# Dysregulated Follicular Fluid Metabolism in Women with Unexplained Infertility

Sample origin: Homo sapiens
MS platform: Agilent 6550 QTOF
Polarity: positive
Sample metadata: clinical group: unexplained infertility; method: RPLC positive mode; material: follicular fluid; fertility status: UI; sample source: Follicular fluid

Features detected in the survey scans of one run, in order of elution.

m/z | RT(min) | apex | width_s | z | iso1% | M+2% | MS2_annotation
462.283 | 7.74 | 2.4e4 | 15 | - | - | - |
312.155 | 7.79 | 1.5e5 | 53 | 1 | 19 | - |
740.454 | 7.79 | 3.0e4 | 12 | - | - | - |
399.187 | 7.79 | 2.2e4 | 31 | 1 | 22 | - |
345.237 | 7.79 | 1.9e4 | 36 | 1 | 28 | - |
455.307 | 7.84 | 1.7e5 | 33 | 1 | 25 | - |
415.315 | 7.84 | 1.6e5 | 43 | 1 | 26 | - |
666.419 | 7.84 | 1.3e5 | 12 | 1 | 27 | 6 |
150.125 | 7.84 | 9.0e4 | 19 | 1 | 11 | - |
444.245 | 7.84 | 3.0e4 | 28 | 1 | 26 | - |
335.274 | 7.84 | 2.7e4 | 30 | 1 | 22 | - |
380.331 | 7.84 | 1.9e4 | 30 | 1 | 24 | - |
371.320 | 7.90 | 2.5e4 | 29 | - | - | - |
433.324 | 7.90 | 1.8e4 | 56 | - | - | - |
457.321 | 7.94 | 2.0e4 | 59 | - | - | - |
710.444 | 8.00 | 8.7e4 | 14 | 1 | 31 | - |
255.080 | 8.00 | 4.8e4 | 44 | 1 | 18 | - |
447.304 | 8.00 | 3.6e4 | 32 | 1 | 30 | - |
364.239 | 8.00 | 3.0e4 | 14 | - | - | - |
355.725 | 8.00 | 2.3e4 | 14 | 2 | 46 | - |
379.297 | 8.00 | 2.2e4 | 38 | 1 | 28 | - |
401.280 | 8.00 | 2.2e4 | 26 | 1 | 24 | - |
447.200 | 8.00 | 2.0e4 | 26 | - | - | - |
396.306 | 8.05 | 5.3e4 | 35 | - | - | - |
357.272 | 8.05 | 3.8e4 | 23 | - | - | - |
431.309 | 8.12 | 7.1e4 | 44 | 1 | 30 | - |
445.291 | 8.12 | 5.1e4 | 35 | 1 | 29 | - |
429.294 | 8.12 | 3.2e4 | 51 | - | - | - |
468.303 | 8.17 | 1.1e6 | 31 | 1 | 23 | 4 | LPC 14:0, C22H46NO7P [M+H]+
490.284 | 8.17 | 1.2e5 | 29 | 1 | 23 | - |
372.306 | 8.17 | 8.9e4 | 29 | 1 | 21 | 4 |
271.202 | 8.17 | 7.4e4 | 37 | 1 | 22 | - |
754.471 | 8.17 | 6.4e4 | 14 | 1 | 33 | - |
440.350 | 8.17 | 5.0e4 | 25 | 1 | 32 | - |
386.251 | 8.17 | 4.1e4 | 14 | - | - | - |
279.227 | 8.17 | 3.8e4 | 35 | 1 | 21 | - |
377.738 | 8.17 | 2.5e4 | 14 | - | - | - |
395.290 | 8.17 | 2.1e4 | 58 | - | - | - |
492.300 | 8.28 | 1.9e4 | 39 | 1 | 35 | - |
399.321 | 8.33 | 1.2e5 | 25 | 1 | 25 | 5 |
484.378 | 8.33 | 5.3e4 | 25 | 1 | 27 | - |
397.306 | 8.33 | 5.2e4 | 51 | - | - | - |
798.496 | 8.33 | 4.4e4 | 12 | 1 | 35 | - |
408.265 | 8.33 | 4.2e4 | 12 | 2 | 42 | - |
439.312 | 8.33 | 3.0e4 | 25 | - | - | - |
437.296 | 8.33 | 2.7e4 | 25 | - | - | - |
399.751 | 8.33 | 2.3e4 | 12 | 2 | 74 | - |
381.309 | 8.33 | 1.8e4 | 36 | 1 | 28 | - |
516.299 | 8.37 | 1.5e5 | 22 | 1 | 24 | - |
398.321 | 8.37 | 1.2e5 | 22 | - | - | - |
512.327 | 8.37 | 4.3e4 | 25 | 1 | 27 | 8 |
500.271 | 8.37 | 2.1e4 | 25 | - | - | - |
429.258 | 8.37 | 2.0e4 | 25 | - | - | - |
411.283 | 8.37 | 2.0e4 | 22 | - | - | - |
494.318 | 8.42 | 1.9e6 | 22 | 1 | 25 | - |
478.287 | 8.42 | 1.4e5 | 21 | 1 | 24 | - |
413.299 | 8.42 | 9.0e4 | 32 | - | - | - |
430.279 | 8.42 | 4.3e4 | 10 | 2 | 41 | - |
528.403 | 8.42 | 4.3e4 | 25 | 1 | 29 | - |
443.274 | 8.42 | 3.2e4 | 21 | 1 | 41 | - |
361.268 | 8.42 | 2.3e4 | 25 | 1 | 25 | - |
337.269 | 8.42 | 2.2e4 | 28 | 1 | 26 | - |
422.320 | 8.42 | 2.1e4 | 22 | - | - | - |
421.764 | 8.42 | 2.0e4 | 10 | - | - | - |
524.268 | 8.42 | 1.9e4 | 22 | 1 | 31 | - |
482.319 | 8.47 | 4.7e5 | 21 | 1 | 24 | 4 |
330.332 | 8.47 | 1.5e5 | 22 | 1 | 20 | 3 |
502.287 | 8.47 | 1.4e5 | 25 | 1 | 26 | 26 |
987.628 | 8.47 | 3.8e4 | 18 | 1 | 53 | - |
842.521 | 8.47 | 3.5e4 | 13 | 1 | 41 | - |
542.316 | 8.54 | 4.6e5 | 25 | 1 | 27 | - |
566.314 | 8.54 | 1.3e5 | 23 | 1 | 26 | - |
526.288 | 8.54 | 4.3e4 | 25 | - | - | - |
279.643 | 8.54 | 2.9e4 | 23 | 2 | 26 | - |
572.428 | 8.54 | 2.6e4 | 25 | 1 | 29 | - |
520.335 | 8.58 | 8.5e6 | 27 | 1 | 31 | - | LPC 18:2, C26H50NO7P [M+H]+
544.334 | 8.58 | 3.4e6 | 24 | 1 | 27 | - |
989.644 | 8.58 | 7.1e4 | 24 | 1 | 49 | - |
886.547 | 8.58 | 3.7e4 | 14 | 1 | 43 | - |
454.287 | 8.58 | 3.4e4 | 31 | 1 | 25 | - |
452.290 | 8.58 | 2.6e4 | 14 | - | - | - |
526.318 | 8.58 | 2.6e4 | 17 | - | - | - |
539.307 | 8.58 | 2.2e4 | 24 | 2 | 55 | - |
184.070 | 8.63 | 1.7e5 | 80 | 1 | 6 | 1 |
424.337 | 8.63 | 9.3e4 | 28 | 1 | 26 | - |
977.645 | 8.63 | 2.9e4 | 25 | 1 | 52 | 15 |
527.306 | 8.63 | 2.6e4 | 21 | 2 | 45 | - |
508.332 | 8.63 | 2.2e4 | 32 | 1 | 29 | - |
568.333 | 8.70 | 3.4e5 | 38 | 1 | 28 | - | C28H52NNaO7P+
930.572 | 8.70 | 3.2e4 | 11 | 1 | 44 | - |
991.663 | 8.95 | 4.1e6 | 35 | 1 | 54 | 15 |
400.336 | 8.95 | 5.1e4 | 44 | - | - | - |
590.418 | 8.95 | 2.3e4 | 27 | 1 | 34 | - |
634.444 | 9.11 | 2.8e4 | 30 | 1 | 35 | 8 |
496.337 | 9.14 | 1.1e7 | 63 | 1 | 39 | 6 | LPC 16:0, C24H50NO7P [M+H]+
478.323 | 9.14 | 2.3e5 | 50 | 1 | 22 | - |
678.470 | 9.14 | 3.3e4 | 29 | 1 | 37 | 9 |
515.307 | 9.21 | 3.2e4 | 44 | 2 | 57 | - |
518.316 | 9.28 | 1.0e6 | 35 | 1 | 25 | - | C24H50NNaO7P+
426.352 | 9.28 | 9.3e4 | 31 | 1 | 25 | - |
104.105 | 9.28 | 6.7e4 | 90 | 1 | 6 | - |
977.679 | 9.28 | 5.4e4 | 28 | 1 | 43 | 11 |
975.665 | 9.28 | 4.0e4 | 31 | 1 | 50 | - |
722.495 | 9.28 | 3.6e4 | 28 | 1 | 39 | 9 |
534.288 | 9.28 | 2.3e4 | 51 | 1 | 27 | 18 |
522.350 | 9.32 | 4.4e6 | 32 | 1 | 26 | - | LPC 18:1, C26H52NO7P [M+H]+
570.348 | 9.32 | 1.5e5 | 35 | 1 | 31 | - |
459.242 | 9.32 | 4.0e4 | 35 | - | - | - |
240.265 | 9.32 | 2.8e4 | 35 | 1 | 20 | - |
528.317 | 9.32 | 2.2e4 | 28 | 2 | 52 | - |
480.339 | 9.37 | 3.1e5 | 27 | 1 | 24 | - |
504.337 | 9.37 | 6.6e4 | 29 | 1 | 26 | - |
399.319 | 9.37 | 3.7e4 | 30 | - | - | - |
766.521 | 9.37 | 3.5e4 | 27 | 1 | 39 | 12 |
510.350 | 9.43 | 4.8e5 | 26 | 1 | 23 | 4 |
482.355 | 9.43 | 4.3e5 | 30 | 1 | 23 | 3 |
572.363 | 9.43 | 1.5e5 | 26 | 1 | 30 | 6 |
358.362 | 9.43 | 7.4e4 | 23 | 1 | 22 | 3 |
532.331 | 9.43 | 3.2e4 | 26 | 1 | 29 | 15 |
530.347 | 9.43 | 3.0e4 | 34 | 1 | 31 | - |
810.546 | 9.43 | 2.9e4 | 26 | 1 | 44 | 14 |
606.380 | 9.43 | 1.8e4 | 14 | 2 | 50 | - |
508.370 | 9.47 | 3.4e5 | 29 | 1 | 25 | - |
548.363 | 9.47 | 2.4e5 | 29 | 1 | 26 | - |
482.318 | 9.47 | 8.9e4 | 26 | 1 | 24 | 4 |
397.304 | 9.47 | 8.3e4 | 23 | 1 | 29 | - |
440.403 | 9.54 | 1.3e5 | 26 | 1 | 29 | 5 |
854.572 | 9.54 | 1.9e4 | 26 | 1 | 46 | 12 |
310.306 | 9.59 | 3.1e4 | 26 | - | - | - |
428.367 | 9.59 | 2.9e4 | 23 | 1 | 31 | 9 |
529.323 | 9.59 | 2.0e4 | 30 | 2 | 56 | - |
341.300 | 9.64 | 2.4e4 | 33 | 1 | 26 | - |
524.367 | 9.71 | 1.1e7 | 36 | 1 | 41 | 7 | LPC 18:0, C26H54NO7P [M+H]+
546.348 | 9.71 | 1.2e6 | 46 | 1 | 28 | - | C28H52NO7P [M+H]+
506.354 | 9.71 | 1.7e5 | 32 | 1 | 27 | - |
540.419 | 9.71 | 1.6e5 | 27 | 1 | 32 | 6 |
543.335 | 9.71 | 4.0e4 | 23 | 2 | 52 | - |
381.292 | 9.71 | 2.5e4 | 23 | 1 | 21 | - |
550.378 | 9.76 | 1.2e5 | 29 | 1 | 29 | - | C28H57NO7P+
487.272 | 9.76 | 3.2e4 | 39 | 1 | 24 | - |
268.295 | 9.76 | 2.8e4 | 23 | 1 | 19 | - |
474.306 | 9.76 | 2.2e4 | 22 | 1 | 30 | - |
562.319 | 9.76 | 2.1e4 | 36 | 1 | 29 | - |
576.324 | 9.86 | 2.6e4 | 41 | 1 | 34 | 10 |
468.435 | 9.92 | 1.5e5 | 21 | 1 | 30 | - |
510.384 | 9.92 | 7.3e4 | 28 | 1 | 26 | - |
413.260 | 9.92 | 2.6e4 | 28 | 1 | 27 | - |
391.278 | 9.92 | 2.6e4 | 28 | 1 | 26 | - |
359.289 | 9.92 | 2.5e4 | 24 | - | - | - |
531.266 | 9.92 | 1.9e4 | 44 | 1 | 37 | - |
428.402 | 9.92 | 1.9e4 | 21 | 1 | 33 | - |
637.299 | 9.96 | 4.9e6 | 23 | 1 | 34 | 7 | C23H46N6NaO13+
654.325 | 9.96 | 2.9e5 | 23 | 1 | 34 | 7 |
581.236 | 9.96 | 2.6e5 | 23 | 1 | 27 | 6 |
972.469 | 9.96 | 2.4e4 | 15 | 2 | 120 | - |
659.280 | 10.03 | 4.2e5 | 23 | 1 | 32 | 6 |
668.340 | 10.03 | 1.9e5 | 25 | 1 | 33 | 7 |
621.302 | 10.03 | 1.1e5 | 22 | 1 | 33 | 7 |
538.380 | 10.03 | 3.8e4 | 28 | 1 | 33 | - |
974.947 | 10.03 | 2.2e4 | 13 | 2 | 115 | - |
682.356 | 10.07 | 4.3e6 | 25 | 1 | 37 | 8 |
338.337 | 10.07 | 2.6e6 | 21 | 1 | 20 | 2 |
974.630 | 10.07 | 3.3e5 | 16 | 1 | 62 | 17 |
568.451 | 10.07 | 2.6e5 | 18 | 1 | 32 | 7 |
321.311 | 10.07 | 1.5e5 | 21 | 1 | 19 | - |
675.667 | 10.07 | 8.9e4 | 16 | 1 | 44 | 10 |
696.367 | 10.07 | 5.5e4 | 28 | 1 | 36 | 9 |
303.300 | 10.07 | 3.9e4 | 21 | 1 | 28 | - |
666.359 | 10.07 | 3.7e4 | 25 | 1 | 33 | - |
360.318 | 10.11 | 6.9e4 | 21 | 1 | 28 | - |
563.420 | 10.11 | 3.4e4 | 27 | - | - | - |
383.394 | 10.18 | 4.4e4 | 21 | 1 | 24 | - |
425.371 | 10.18 | 2.4e4 | 33 | - | - | - |
723.578 | 10.18 | 2.0e4 | 21 | 1 | 41 | - |
465.380 | 10.18 | 2.0e4 | 27 | 1 | 42 | 35 |
456.435 | 10.22 | 3.6e5 | 17 | 1 | 27 | 5 |
286.140 | 10.22 | 1.1e5 | 35 | 1 | 19 | - |
521.414 | 10.22 | 5.9e4 | 23 | - | - | - |
552.395 | 10.22 | 4.3e4 | 25 | 1 | 32 | - |
433.361 | 10.22 | 4.1e4 | 20 | 1 | 28 | - |
519.396 | 10.22 | 3.6e4 | 23 | - | - | - |
415.351 | 10.22 | 3.2e4 | 25 | 1 | 29 | - |
368.228 | 10.22 | 3.0e4 | 20 | 1 | 28 | - |
419.344 | 10.22 | 2.5e4 | 23 | 1 | 29 | - |
586.496 | 10.22 | 2.4e4 | 32 | 1 | 35 | - |
449.356 | 10.22 | 2.1e4 | 36 | 1 | 38 | - |
331.221 | 10.22 | 2.0e4 | 89 | - | - | - |
367.221 | 10.22 | 2.0e4 | 20 | - | - | - |
421.361 | 10.22 | 1.8e4 | 30 | 1 | 41 | - |
562.416 | 10.22 | 1.8e4 | 33 | - | - | - |
315.228 | 10.27 | 3.8e5 | 89 | 1 | 21 | - |
460.263 | 10.27 | 1.3e5 | 35 | 1 | 26 | 5 | C25H35N5NaO2+
566.470 | 10.27 | 6.9e4 | 18 | 1 | 38 | - |
398.430 | 10.27 | 5.0e4 | 18 | 1 | 26 | - |
503.403 | 10.27 | 3.7e4 | 26 | 1 | 35 | - |
470.414 | 10.27 | 3.6e4 | 18 | 1 | 32 | - |
464.368 | 10.27 | 3.4e4 | 18 | - | - | - |
419.310 | 10.27 | 3.0e4 | 18 | 1 | 27 | - |
564.446 | 10.27 | 2.9e4 | 17 | - | - | - |
274.270 | 10.27 | 2.8e4 | 86 | 1 | 24 | - |
